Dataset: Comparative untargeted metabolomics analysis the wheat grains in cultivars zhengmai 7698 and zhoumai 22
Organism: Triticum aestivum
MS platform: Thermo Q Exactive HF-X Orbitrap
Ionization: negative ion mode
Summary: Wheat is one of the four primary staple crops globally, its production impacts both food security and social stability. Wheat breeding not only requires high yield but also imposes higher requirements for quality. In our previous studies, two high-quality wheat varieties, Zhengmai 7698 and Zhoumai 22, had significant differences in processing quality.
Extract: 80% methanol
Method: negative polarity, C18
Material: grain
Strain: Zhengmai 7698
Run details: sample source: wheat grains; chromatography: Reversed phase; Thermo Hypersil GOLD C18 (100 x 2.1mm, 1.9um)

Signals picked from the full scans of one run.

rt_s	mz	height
601	842.673	7.0e6
601	853.405	6.7e6
601	425.258	5.6e6
601	559.473	5.4e6
601	325.275	4.4e6
601	814.642	3.8e6
601	379.158	3.7e6
601	535.521	3.3e6
601	643.426	2.5e6
601	711.414	1.8e6
601	789.530	1.3e6
601	1060.795	1.3e6
601	888.679	1.2e6
601	788.509	1.2e6
601	529.375	1.0e6
601	409.191	7.9e6
601	951.665	6.7e6
601	1019.653	6.4e6
601	883.678	5.3e6
601	571.498	4.3e6
601	1087.639	4.2e6
601	299.259	3.3e6
601	1253.886	2.3e6
601	1321.873	2.0e6
601	1223.614	1.6e6
601	221.648	1.5e6
601	1185.899	1.3e6
601	1389.860	1.3e6
601	669.329	1.2e6
601	541.154	1.2e6
602	686.521	6.1e6
602	337.192	3.1e6
602	1155.628	2.6e6
602	497.364	2.4e6
602	1135.740	1.6e6
602	393.213	1.4e6
602	405.179	1.3e6
602	365.306	1.1e6
602	221.652	1.1e6
602	966.761	1.0e6
602	678.605	3.3e6
602	367.322	2.0e6
602	473.167	1.2e6
602	990.383	1.1e6
602	221.645	1.0e6
603	293.212	1.0e6
604	1203.727	1.1e6
605	121.028	6.2e6
605	1007.589	2.6e6
605	665.292	1.9e6
606	313.275	2.1e6
606	554.346	2.7e6
606	494.325	1.2e6
607	433.332	1.1e6
608	592.363	1.9e6
608	469.284	2.1e6
608	942.471	1.8e6
608	875.487	1.1e6
608	1010.459	1.0e6
608	532.341	1.0e6
609	435.252	6.3e6
609	981.580	2.4e6
609	927.523	2.0e6
609	850.483	1.7e6
609	786.844	1.5e6
609	503.240	1.2e6
609	411.327	1.0e6
609	455.317	2.3e6
609	485.348	1.4e6
610	806.496	6.8e6
610	335.221	1.1e6
611	935.575	1.2e6
611	368.317	2.2e6
612	369.280	5.2e6
612	341.306	2.3e6
613	378.918	6.2e6
613	577.276	4.4e6
613	874.484	2.2e6
613	718.856	2.1e6
613	267.233	1.7e6
613	362.941	1.6e6
613	645.264	1.6e6
613	713.252	1.2e6
613	398.969	1.0e6
614	902.510	7.7e6
614	792.861	7.6e6
614	860.848	4.3e6
614	446.906	4.2e6
614	582.881	3.8e6
614	970.497	3.0e6
614	996.823	1.7e6
614	758.867	1.6e6
614	630.886	1.3e6
614	514.893	4.3e6
614	327.290	3.1e6
614	369.337	2.6e6
614	369.300	1.7e6
614	562.899	1.6e6
614	577.375	1.2e6
615	1038.485	2.2e6
615	426.923	1.3e6
615	313.239	1.2e6
615	928.835	2.4e6
615	439.322	1.1e6
616	969.494	5.5e6
616	1105.469	2.6e6
616	248.954	1.5e6
616	714.844	1.3e6
616	1241.442	1.2e6
616	698.873	1.1e6
616	669.451	1.0e6
617	1037.481	4.2e6
617	397.332	3.3e6
617	325.275	3.3e6
617	510.881	2.9e6
617	650.869	2.8e6
617	578.869	2.6e6
617	646.857	1.9e6
617	690.880	1.6e6
617	494.911	1.5e6
617	1039.491	1.1e6
618	568.360	2.5e6
618	1173.456	1.8e6
618	971.503	1.6e6
618	725.877	1.5e6
618	826.855	1.2e6
619	712.493	8.0e6
619	551.336	1.2e6
619	423.252	2.4e6
620	903.516	3.6e6
620	567.352	3.4e6
620	343.285	2.3e6
620	473.327	1.8e6
620	765.516	1.1e6
621	367.247	2.4e6
621	443.317	2.3e6
621	355.322	2.2e6
621	601.313	1.0e6
622	579.331	4.5e6
622	589.153	1.4e6
622	683.474	1.4e6
622	1077.355	1.3e6
623	661.469	2.7e6
623	453.179	2.1e6
623	521.166	1.5e6
624	680.620	7.9e6
624	805.405	6.8e6
624	385.191	6.1e6
624	457.332	5.5e6
624	947.653	4.3e6
624	879.666	3.8e6
624	1015.640	3.1e6
624	756.599	2.9e6
624	811.678	2.7e6
624	596.173	2.7e6
624	1083.627	2.3e6
624	313.192	2.3e6
624	595.426	1.8e6
624	711.506	1.5e6
624	663.413	1.5e6
624	1157.886	1.4e6
624	637.506	1.4e6
624	413.342	1.4e6
624	381.337	1.3e6
624	624.558	1.3e6
624	517.154	1.2e6
624	511.474	1.2e6
624	726.626	1.2e6
624	1225.873	1.2e6
624	1293.862	1.2e6
624	1219.601	1.1e6
624	369.213	1.1e6
624	449.167	1.0e6
624	664.625	1.0e6
624	477.395	7.4e6
624	301.238	4.3e6
624	355.158	4.3e6
624	687.631	2.3e6
624	681.459	1.1e6
625	873.393	4.1e6
625	806.409	2.4e6
625	1151.615	1.7e6
625	373.045	1.1e6
625	225.007	1.0e6
626	345.280	8.2e6
626	459.213	6.3e6
626	731.145	5.7e6
626	941.380	2.6e6
626	1009.367	2.0e6
626	757.415	1.4e6
626	299.026	1.4e6
626	725.390	1.3e6
626	653.500	1.3e6
626	799.133	4.5e6
627	353.306	1.8e6
627	479.374	1.0e6
628	321.211	4.0e6
628	341.306	2.6e6
628	867.120	2.4e6
628	935.108	1.8e6
628	423.291	1.6e6
629	808.512	4.1e6
629	969.494	3.4e6
629	423.310	3.0e6
629	1037.482	2.6e6
629	899.491	1.8e6
630	1105.469	1.6e6
630	780.482	1.5e6
630	876.498	1.4e6
630	1173.456	1.0e6
631	389.306	5.1e6
631	316.939	1.4e6
631	391.323	1.0e6
631	541.270	3.0e6
632	403.307	7.3e6
632	459.348	1.4e6
632	793.865	1.4e6
632	698.873	1.1e6
633	313.079	2.4e6
633	963.627	2.2e6
633	166.040	1.6e6
634	508.341	5.0e6
634	443.248	5.0e6
634	563.336	1.5e6
634	636.350	1.3e6
634	359.153	1.1e6
635	325.275	4.9e6
635	393.262	1.3e6
635	917.622	1.1e6
635	615.169	1.2e6
635	786.574	1.2e6
635	752.570	1.2e6
636	757.161	5.9e6
636	395.353	5.1e6
636	825.149	4.8e6
636	721.462	4.0e6
636	411.207	3.6e6
636	740.568	3.5e6
636	857.437	2.8e6
636	327.254	2.8e6
636	893.136	2.6e6
636	961.123	1.8e6
636	547.182	1.2e6
636	381.174	1.2e6
636	585.487	6.0e6
636	653.474	4.4e6
636	789.449	4.1e6
636	925.425	2.0e6
636	479.194	1.6e6
636	1061.399	1.4e6
636	339.208	1.1e6
637	993.411	1.6e6
638	764.524	3.2e6
638	826.152	1.3e6
638	833.555	1.2e6
638	700.493	2.8e6
638	851.530	2.6e6
638	407.248	1.4e6
638	1029.110	1.0e6
639	892.533	1.8e6
641	639.557	2.6e6
641	773.588	3.2e6
642	371.295	4.7e6
642	341.306	3.0e6
642	575.411	2.7e6
642	687.505	2.2e6
642	461.363	1.2e6
642	609.558	1.1e6
642	337.236	1.1e6
642	253.217	1.0e6
642	661.469	5.5e6
642	717.572	4.2e6
642	393.278	3.9e6
642	339.290	3.6e6
642	283.264	3.4e6
642	624.558	1.2e6
642	659.430	1.1e6
643	454.927	1.7e6
644	762.574	4.2e6
644	440.224	1.3e6
644	791.532	3.7e6
644	718.575	1.1e6
645	623.453	2.8e6
645	622.892	1.3e6
645	367.322	1.0e6
645	576.500	2.6e6
646	594.378	2.3e6
646	622.505	1.9e6
647	313.275	3.1e6
647	913.585	1.4e6
647	534.357	1.0e6
647	696.615	2.2e6
647	316.939	1.5e6
647	248.954	1.0e6
648	629.385	1.5e6
648	351.327	1.5e6
649	969.494	2.7e6
651	269.249	4.6e6
651	337.236	3.6e6
651	813.491	2.1e6
652	249.964	3.2e6
652	307.264	3.1e6
652	593.479	1.3e6
652	353.306	1.3e6
652	375.251	1.1e6
653	768.600	7.7e6
653	1063.652	2.1e6
654	116.920	3.7e6
654	374.907	3.3e6
654	457.405	2.8e6
654	646.857	2.8e6
654	814.606	2.4e6
654	730.503	1.7e6
654	250.964	1.3e6
654	716.843	1.1e6
654	221.636	1.1e6
654	850.818	1.1e6
654	133.922	1.0e6
654	771.519	6.9e6
654	417.241	6.6e6
654	928.835	5.3e6
654	578.869	3.7e6
654	690.879	2.8e6
654	238.931	2.6e6
654	769.503	2.4e6
654	707.466	2.3e6
654	419.353	2.3e6
654	522.915	2.0e6
654	503.283	1.8e6
654	894.842	1.6e6
654	698.873	1.6e6
654	386.940	1.6e6
654	376.903	1.5e6
654	974.723	1.4e6
654	797.543	1.1e6
654	604.872	1.1e6
655	860.848	7.7e6
655	671.466	6.2e6
655	742.537	4.4e6
655	411.384	3.4e6
655	479.356	2.8e6
655	714.844	2.4e6
655	630.886	2.0e6
655	562.899	2.0e6
655	717.528	1.9e6
655	1064.810	1.9e6
655	782.832	1.5e6
655	444.891	1.2e6
655	1132.797	1.1e6
655	738.872	1.1e6
655	471.345	1.1e6
655	382.925	1.0e6
655	510.881	3.7e6
655	442.894	3.5e6
655	819.504	3.4e6
655	758.867	3.1e6
655	996.823	2.9e6
655	793.864	1.9e6
655	766.860	1.3e6
655	962.829	1.3e6
655	863.786	1.2e6
655	117.918	1.0e6
656	385.939	4.3e6
656	505.426	3.4e6
656	131.943	2.1e6
656	426.923	2.0e6
656	113.988	1.8e6
656	308.916	1.6e6
656	360.974	1.3e6
656	512.878	1.3e6
656	221.632	1.2e6
656	248.954	1.1e6
656	292.987	1.0e6
656	132.922	7.6e6
656	521.914	4.4e6
656	826.855	2.5e6
656	494.911	2.1e6
656	318.952	1.9e6
656	113.925	1.7e6
656	536.885	1.1e6
657	116.920	3.6e6
657	623.454	2.3e6
657	698.631	2.1e6
657	1078.445	1.8e6
658	397.311	5.9e6
658	489.278	4.9e6
658	1214.419	1.0e6
658	181.976	1.1e6
659	283.110	2.0e6
659	874.483	5.9e6
659	605.406	4.5e6
659	490.281	1.7e6
659	1146.433	1.5e6
660	840.657	4.6e6
660	942.471	3.9e6
660	1010.458	2.9e6
661	886.663	1.1e6
662	165.055	1.2e6
664	1029.598	4.2e6
664	608.526	2.0e6
